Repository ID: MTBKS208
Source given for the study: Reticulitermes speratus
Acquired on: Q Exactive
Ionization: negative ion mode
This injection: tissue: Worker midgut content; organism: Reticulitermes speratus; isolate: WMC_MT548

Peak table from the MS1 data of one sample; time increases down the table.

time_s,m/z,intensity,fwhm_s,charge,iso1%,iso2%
3418,658.712,9.2e4,249,1,17,-
3418,350.857,6.1e4,305,-,-,-
3423,512.834,4.6e4,50,-,-,-
3425,518.235,2.1e5,231,-,-,-
3425,436.814,7.8e4,249,-,-,-
3427,380.996,1.2e5,1633,-,-,-
3431,342.051,5.9e4,291,-,-,-
3436,557.832,7.0e5,344,1,21,-
3436,266.968,8.8e4,339,-,-,-
3436,519.238,6.3e4,175,-,-,-
3436,299.919,5.0e4,220,-,-,-
3444,504.078,2.5e5,390,-,-,-
3444,359.973,2.4e5,450,-,-,-
3444,462.031,2.2e5,371,-,-,-
3444,239.949,1.1e5,430,-,-,-
3444,452.002,7.7e4,231,-,-,-
3444,652.312,7.2e4,15,-,-,-
3444,374.025,7.0e4,344,-,-,-
3444,489.282,6.1e4,19,1,28,-
3444,510.203,5.8e4,35,-,-,-
3444,509.209,4.7e4,47,-,-,-
3446,249.978,1.2e6,526,-,-,-
3446,370.002,7.4e5,436,1,14,-
3446,336.858,1.2e5,15,-,-,-
3446,494.049,7.0e4,117,-,-,-
3455,315.892,7.0e4,214,-,-,-
3457,497.786,7.7e4,293,-,-,-
3463,660.707,2.9e5,304,-,-,-
3466,500.783,2.3e5,271,1,16,-
3466,361.970,9.0e4,390,-,-,-
3466,511.791,8.6e4,261,1,29,16
3466,349.944,7.9e4,257,-,-,-
3466,315.964,6.2e4,276,-,-,-
3466,340.986,6.1e4,172,-,-,-
3466,368.006,5.9e4,317,-,-,-
3466,322.001,4.9e4,234,-,-,-
3468,571.884,1.3e5,229,-,-,-
3468,299.960,5.5e4,60,-,-,-
3470,398.876,6.1e4,337,-,-,-
3474,313.968,1.7e5,452,-,-,-
3474,363.955,4.6e4,220,-,-,-
3474,297.152,4.6e4,554,-,-,-
3476,384.054,3.1e5,406,-,-,-
3476,553.838,5.5e4,150,-,-,-
3479,233.930,6.8e4,291,-,-,-
3481,250.981,8.9e4,233,-,-,-
3494,553.741,1.1e5,243,-,-,-
3498,403.848,5.1e4,69,-,-,-
3500,499.785,6.3e4,262,-,-,-
3508,537.767,5.6e4,67,-,-,-
3511,317.926,6.2e4,310,-,-,-
3511,524.884,5.3e4,189,-,-,-
3513,271.921,8.1e4,329,-,-,-
3513,324.998,6.1e4,371,-,-,-
3515,247.982,7.7e4,386,-,-,-
3520,467.784,8.0e4,81,-,-,-
3520,306.859,5.4e4,176,-,-,-
3520,303.939,4.7e4,259,-,-,-
3522,281.950,2.6e5,386,-,-,-
3522,386.992,5.5e4,329,-,-,-
3528,420.840,5.0e4,210,-,-,-
3532,252.916,6.4e4,339,-,-,-
3532,225.897,6.0e4,379,-,-,-
3534,352.853,4.0e5,400,-,-,-
3534,502.778,8.7e4,233,-,-,-
3534,505.079,5.8e4,47,1,41,-
3536,469.780,3.7e5,270,1,15,-
3536,342.007,1.6e5,348,-,-,-
3536,508.206,1.1e5,30,-,-,-
3536,543.780,9.3e4,218,-,-,-
3543,309.856,7.4e4,434,-,-,-
3547,323.996,5.4e5,456,-,-,-
3547,327.955,1.7e5,392,-,-,-
3547,615.710,7.4e4,45,-,-,-
3551,264.030,7.2e4,432,-,-,-
3556,661.709,7.0e4,270,-,-,-
3562,555.837,1.5e5,268,-,-,-
3564,366.905,1.6e5,363,-,-,-
